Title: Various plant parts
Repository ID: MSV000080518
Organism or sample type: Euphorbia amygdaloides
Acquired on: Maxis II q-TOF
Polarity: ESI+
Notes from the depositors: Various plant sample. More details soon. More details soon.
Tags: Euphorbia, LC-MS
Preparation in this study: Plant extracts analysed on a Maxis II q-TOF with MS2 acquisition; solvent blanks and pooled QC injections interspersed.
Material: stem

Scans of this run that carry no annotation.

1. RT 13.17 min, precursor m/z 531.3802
                  mass relative abundance (%)
---------------------------------------------
                88.075                  100.0
               109.104                   24.5
               133.089                   19.1
               135.004                   17.6
               165.131                   20.9
               189.168                   16.4
               203.212                   17.0
               217.168                   15.8
               233.901                   18.8
               293.256                   17.6
               295.165                   47.3
               325.256                   18.5
               369.123                   20.0
               416.878                   17.0
               425.978                   17.6
               435.351                   37.3
               451.901                   15.8
               465.970                   21.2
               473.309                   23.3
               493.367                   26.4
               507.228                   18.8
               514.137                   18.5

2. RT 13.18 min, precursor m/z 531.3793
                  mass relative abundance (%)
---------------------------------------------
                71.928                   28.0
                88.074                   67.4
               151.145                   16.9
               155.084                   19.3
               163.119                   16.3
               196.934                   16.3
               203.142                   27.4
               211.172                   19.9
               215.111                   16.6
               221.090                   19.6
               239.155                   27.4
               295.180                   27.7
               311.004                   20.2
               311.243                   22.0
               313.185                   21.7
               315.193                   16.6
               370.851                   16.6
               435.355                   17.8
               473.319                  100.0
               474.354                   22.3
               486.806                   19.6
               529.440                   41.6

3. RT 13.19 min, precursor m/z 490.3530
                  mass relative abundance (%)
---------------------------------------------
               361.193                    2.1
               417.252                   16.9
               418.255                    2.1
               435.359                    2.2
               436.359                    1.3
               453.371                    5.8
               454.377                    4.0
               473.318                  100.0
               474.322                   29.1
               475.327                    5.2
               475.404                    1.8

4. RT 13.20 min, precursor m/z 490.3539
                  mass relative abundance (%)
---------------------------------------------
               361.192                    2.0
               417.256                   15.2
               418.261                    3.0
               429.280                    1.2
               435.355                    1.5
               436.371                    1.5
               453.369                    4.1
               454.373                    2.7
               473.318                  100.0
               473.397                    2.4
               473.404                    2.3
               474.322                   34.0
               474.406                    1.5
               475.321                    4.6
               475.406                    2.7

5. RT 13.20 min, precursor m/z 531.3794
                  mass relative abundance (%)
---------------------------------------------
                88.077                   38.5
                89.081                   19.4
               115.038                   12.6
               133.101                   10.3
               140.958                   10.5
               159.112                   11.9
               170.059                   12.8
               177.173                   13.2
               180.905                   10.1
               185.118                   12.3
               213.095                    9.9
               227.107                   10.3
               234.190                   11.5
               249.177                   23.3
               279.153                   11.5
               296.232                   11.7
               297.712                   13.0
               309.219                   12.3
               411.485                   11.7
               473.318                  100.0
               493.365                   45.7
               509.393                   13.8

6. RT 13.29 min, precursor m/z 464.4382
                  mass relative abundance (%)
---------------------------------------------
                71.084                    1.3
                85.103                    1.3
                89.060                   12.0
               107.071                    4.3
               133.087                   12.6
               134.092                    1.0
               141.162                    1.2
               151.098                    3.1
               177.116                    6.3
               195.124                   34.2
               196.129                    4.5
               197.228                    1.2
               341.339                    2.4
               342.353                    1.1
               447.404                  100.0
               448.408                   24.5
               449.413                    4.4

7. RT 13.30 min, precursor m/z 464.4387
                  mass relative abundance (%)
---------------------------------------------
                89.060                   18.4
                90.062                    1.8
               107.068                    1.7
               133.087                   13.5
               134.090                    1.7
               151.100                    4.8
               155.178                    1.3
               177.114                    7.1
               195.125                   30.4
               196.126                    2.4
               341.349                    1.6
               447.403                  100.0
               448.407                   33.7
               449.410                    4.2

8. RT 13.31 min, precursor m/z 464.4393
                  mass relative abundance (%)
---------------------------------------------
                71.085                    1.8
                89.059                   12.4
                90.063                    1.1
               107.069                    1.8
               113.134                    1.7
               133.086                   11.6
               151.096                    1.6
               155.177                    1.0
               177.114                    5.5
               195.123                   30.5
               196.132                    1.4
               253.290                    1.3
               341.340                    3.3
               447.403                  100.0
               448.406                   25.2
               449.408                    5.5

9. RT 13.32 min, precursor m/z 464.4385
                  mass relative abundance (%)
---------------------------------------------
                71.089                    1.3
                85.102                    2.6
                89.059                   13.2
                97.103                    1.6
               113.133                    1.7
               127.150                    1.8
               133.086                   10.3
               141.163                    1.1
               151.098                    4.0
               151.128                    1.2
               177.114                    7.5
               195.123                   28.7
               196.131                    1.7
               341.344                    2.2
               447.403                  100.0
               448.408                   29.9
               448.467                    1.4
               449.406                    3.9

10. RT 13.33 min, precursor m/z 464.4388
                  mass relative abundance (%)
---------------------------------------------
                85.100                    1.5
                89.059                   15.6
                97.100                    1.2
               107.072                    3.4
               111.120                    1.1
               127.147                    1.6
               133.087                   15.5
               134.092                    1.4
               151.096                    2.0
               155.181                    2.1
               177.115                    9.2
               195.124                   33.2
               196.128                    2.6
               197.229                    1.6
               341.341                    1.8
               385.365                    1.1
               403.373                    1.1
               447.404                  100.0
               448.406                   32.7
               449.408                    3.1

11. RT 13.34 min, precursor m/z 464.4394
                  mass relative abundance (%)
---------------------------------------------
                89.059                   18.8
                91.064                    1.3
                99.116                    2.1
               133.087                   17.3
               134.097                    1.3
               141.165                    3.0
               151.097                    4.3
               169.197                    2.8
               177.119                    4.8
               195.125                   31.7
               196.128                    2.4
               197.227                    1.9
               217.206                    1.6
               253.294                    1.3
               313.316                    1.6
               341.338                    3.3
               359.357                    1.5
               385.365                    1.4
               447.404                  100.0
               447.456                    4.6
               448.409                   29.7
               449.410                    4.0

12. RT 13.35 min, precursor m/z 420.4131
                  mass relative abundance (%)
---------------------------------------------
                83.086                    1.2
                85.101                    3.2
                89.060                   26.7
                90.063                    1.7
                97.103                    2.0
                99.117                    1.3
               107.073                    4.0
               121.101                    1.3
               127.149                    1.7
               133.087                   18.7
               134.091                    1.4
               151.098                   75.8
               152.101                    5.6
               153.103                    1.4
               169.199                    1.2
               341.343                    3.0
               360.325                    1.7
               400.335                    2.3
               403.379                  100.0
               404.383                   27.7
               405.386                    5.1
               418.337                    1.7

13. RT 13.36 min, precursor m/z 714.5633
                  mass relative abundance (%)
---------------------------------------------
                94.066                    1.8
               119.089                    1.9
               233.230                    3.9
               245.227                    4.9
               250.255                    3.0
               262.255                   58.9
               263.257                   11.2
               272.262                    8.5
               280.265                    6.9
               312.256                    1.8
               504.477                    9.6
               505.479                    2.5
               516.477                   43.4
               517.481                   15.4
               518.491                    9.2
               534.488                  100.0
               535.492                   41.9
               536.492                    5.5
               552.498                    3.0
               696.540                   77.9
               697.544                   36.2
               698.544                    7.2

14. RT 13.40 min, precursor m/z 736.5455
                  mass relative abundance (%)
---------------------------------------------
               735.513                    0.6
               736.283                    0.5
               736.531                  100.0
               736.674                    1.0
               736.717                    0.6

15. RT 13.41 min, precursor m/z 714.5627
                  mass relative abundance (%)
---------------------------------------------
               133.100                    2.0
               233.227                    4.9
               245.229                    5.5
               250.254                    4.1
               262.255                   58.6
               263.257                    9.9
               272.258                    8.1
               280.265                    5.6
               281.265                    2.0
               295.171                    2.6
               504.474                    8.8
               505.482                    2.8
               516.477                   48.1
               517.481                   17.1
               518.488                    8.1
               534.487                  100.0
               535.493                   32.6
               536.496                    5.0
               552.502                    4.0
               696.540                   80.5
               697.542                   35.6
               698.546                    8.7

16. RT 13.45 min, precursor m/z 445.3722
                  mass relative abundance (%)
---------------------------------------------
                88.077                   32.9
                97.065                   15.2
               111.077                   12.7
               121.101                   20.0
               135.082                   41.6
               135.115                   13.1
               141.128                   14.3
               146.105                   15.2
               147.114                   27.6
               153.093                   34.0
               189.169                   20.7
               191.183                   24.9
               194.160                   14.5
               202.165                   13.5
               205.226                   12.7
               228.181                   58.0
               297.252                   16.0
               298.264                   13.9
               407.359                   18.1
               425.376                   27.0
               426.388                   16.0
               443.389                  100.0

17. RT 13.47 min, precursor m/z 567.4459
                  mass relative abundance (%)
---------------------------------------------
               175.116                    1.1
               202.124                    5.1
               220.135                    3.5
               221.120                    1.8
               230.127                    1.5
               248.131                   66.9
               249.134                   10.4
               250.133                    1.2
               266.141                  100.0
               267.142                   14.6
               268.145                    2.2
               284.153                    1.5
               313.182                    2.6
               378.265                   27.2
               378.318                    1.4
               378.327                    1.2
               379.269                    7.4
               380.270                    1.6
               396.284                    1.0
               490.385                    2.0
               550.413                    1.3

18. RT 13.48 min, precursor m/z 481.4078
                  mass relative abundance (%)
---------------------------------------------
                71.086                    1.4
               111.046                    1.1
               113.134                    5.4
               148.110                    1.3
               167.107                    1.3
               176.110                    5.3
               194.119                    6.4
               195.123                    1.6
               212.128                    3.4
               222.115                  100.0
               223.120                   13.1
               224.117                    1.4
               240.125                   61.1
               241.129                    7.3
               334.240                   24.2
               335.241                    5.0
               352.251                   15.8
               353.252                    5.1
               464.376                   16.2
               465.377                    6.0

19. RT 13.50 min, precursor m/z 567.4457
                  mass relative abundance (%)
---------------------------------------------
               174.133                    1.5
               175.113                    2.4
               202.125                    7.7
               203.127                    1.4
               220.137                    5.3
               230.123                    2.0
               248.130                   95.6
               249.132                   18.4
               250.137                    1.3
               266.140                  100.0
               267.144                   18.3
               268.145                    1.5
               284.153                    2.4
               295.171                    1.6
               313.183                    2.6
               378.265                   43.8
               379.268                   10.9
               380.268                    2.0
               396.277                    1.2
               490.390                    2.6
               550.404                    2.4
               567.448                    1.3

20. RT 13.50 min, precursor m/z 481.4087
                  mass relative abundance (%)
---------------------------------------------
                71.084                    1.0
               113.135                    3.8
               167.110                    3.3
               176.108                    4.5
               194.121                    9.3
               195.119                    1.1
               212.129                    3.8
               213.134                    2.0
               222.114                  100.0
               223.118                   12.6
               224.120                    1.0
               240.124                   58.8
               241.129                    6.6
               334.241                   15.1
               335.245                    4.6
               352.250                   14.5
               353.250                    4.7
               464.374                   14.5
               465.389                    4.8

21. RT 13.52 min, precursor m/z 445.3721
                  mass relative abundance (%)
---------------------------------------------
                95.086                    3.6
               107.085                    4.5
               109.101                    3.7
               121.103                    3.4
               123.118                    3.3
               125.092                    2.7
               135.081                    2.8
               135.119                    3.8
               153.098                    6.3
               163.149                    2.9
               179.144                    2.7
               189.164                    4.1
               191.182                    2.9
               205.202                    3.9
               219.210                    2.6
               271.201                    5.0
               271.242                    4.2
               407.367                    5.2
               408.368                    3.3
               425.377                   16.7
               426.383                    5.7
               443.388                  100.0

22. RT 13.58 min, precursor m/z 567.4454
                  mass relative abundance (%)
---------------------------------------------
                71.086                    1.7
               202.124                    3.0
               203.128                    1.1
               220.135                    4.2
               230.119                    1.9
               248.128                   26.9
               249.132                    3.1
               266.140                  100.0
               267.143                   18.1
               268.145                    2.2
               284.145                    1.5
               313.180                    3.2
               378.264                    8.1
               379.266                    2.3
               490.383                    2.0
               551.439                    1.6

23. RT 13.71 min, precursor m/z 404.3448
                  mass relative abundance (%)
---------------------------------------------
                81.070                   17.7
                93.068                   13.1
                97.100                   27.9
               107.085                   11.8
               109.101                   36.5
               125.097                   41.8
               135.081                    9.8
               137.099                    8.2
               144.116                   13.8
               153.091                   22.3
               155.107                  100.0
               156.113                   11.1
               159.136                    8.8
               171.103                   17.2
               173.118                   60.7
               174.122                   10.4
               185.168                    6.9
               189.114                   18.0
               200.177                   36.4
               228.195                   36.1
               229.179                   20.8
               243.195                    7.5

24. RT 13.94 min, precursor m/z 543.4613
                  mass relative abundance (%)
---------------------------------------------
                85.098                   16.3
               102.091                   31.4
               105.070                   20.3
               133.095                   16.8
               135.117                   14.9
               187.122                   14.6
               189.165                   13.1
               191.180                   16.8
               199.110                   27.2
               211.117                   15.1
               229.077                   13.1
               267.178                   16.1
               282.137                   13.4
               313.182                  100.0
               314.182                   44.8
               407.366                   28.5
               430.808                   13.6
               475.024                   13.1
               477.789                   14.6
               488.797                   13.6
               496.815                   13.6
               541.547                   18.1

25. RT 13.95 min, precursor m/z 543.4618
                  mass relative abundance (%)
---------------------------------------------
               122.109                   10.2
               132.094                   11.2
               138.105                   13.5
               149.133                   12.9
               161.132                   10.6
               162.108                   12.1
               173.106                    9.6
               203.136                   11.0
               207.129                   19.8
               212.106                   12.7
               216.185                    9.6
               229.122                    9.6
               237.153                    9.6
               248.123                   10.2
               252.116                   15.1
               253.177                   11.5
               295.174                   20.3
               313.180                  100.0
               314.198                   25.6
               331.197                   24.5
               503.755                   10.8
               507.362                   10.4

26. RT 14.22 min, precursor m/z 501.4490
                  mass relative abundance (%)
---------------------------------------------
               123.119                   11.1
               139.154                   11.1
               153.130                   13.3
               165.175                   11.3
               178.170                   15.3
               189.169                   31.8
               191.182                   22.4
               233.192                   15.1
               255.245                   15.8
               273.185                   16.2
               289.220                   15.3
               371.789                   12.5
               407.371                   72.0
               408.366                   32.9
               425.378                   72.8
               441.305                  100.0
               442.307                   34.0
               467.389                   36.9
               469.396                   13.9
               483.379                   18.9
               499.386                   24.0
               499.441                   28.3

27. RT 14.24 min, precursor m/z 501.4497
                  mass relative abundance (%)
---------------------------------------------
               109.101                    8.9
               135.117                    8.7
               161.136                    9.8
               163.146                    8.0
               189.163                    9.1
               203.179                   32.6
               205.192                   13.1
               217.195                    9.8
               243.212                    6.7
               255.245                    7.9
               325.294                    5.8
               407.371                   38.1
               408.376                   11.3
               409.291                    8.0
               425.380                  100.0
               426.378                   24.6
               441.300                   45.8
               441.344                    6.0
               441.359                    8.1
               442.302                   15.0
               467.375                   11.1
               485.414                   10.8

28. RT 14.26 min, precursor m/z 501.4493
                  mass relative abundance (%)
---------------------------------------------
                95.084                    8.9
               109.101                    9.6
               177.162                    9.9
               189.170                   11.1
               191.186                   28.2
               192.180                    8.7
               201.162                    9.4
               203.179                   12.8
               205.197                   10.0
               215.182                   16.5
               217.194                   11.5
               221.189                    6.8
               229.196                    6.6
               407.367                   74.9
               408.375                   10.6
               425.378                  100.0
               426.381                   35.3
               427.383                   13.2
               441.301                   43.2
               442.304                   11.6
               467.390                   39.5
               468.399                    6.4

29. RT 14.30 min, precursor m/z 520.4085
                  mass relative abundance (%)
---------------------------------------------
                71.088                    8.0
                85.030                    4.2
               113.133                    4.2
               169.873                    4.0
               177.165                    5.6
               181.125                    7.4
               191.110                   16.1
               232.137                    9.7
               250.145                  100.0
               251.144                    4.1
               278.140                   72.3
               278.175                    8.8
               279.152                    8.6
               296.151                    9.8
               408.270                    4.5
               409.278                   15.5
               435.778                    4.1
               463.357                    4.9
               479.379                   35.5
               480.385                   11.5
               505.444                    8.1
               517.999                    4.6

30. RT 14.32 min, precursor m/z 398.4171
                  mass relative abundance (%)
---------------------------------------------
                88.073                    3.3
                95.082                    2.0
               125.098                    5.5
               137.129                    4.8
               147.068                    2.4
               155.113                    2.0
               200.958                    2.3
               201.132                    1.9
               205.193                    1.9
               263.290                    1.9
               264.072                    2.1
               283.170                    2.1
               324.293                    2.3
               338.351                    4.6
               340.359                  100.0
               341.362                   16.9
               355.337                    2.0
               361.348                    2.1
               362.341                    2.0
               379.245                    3.0
               379.351                    3.4
               379.401                    4.1
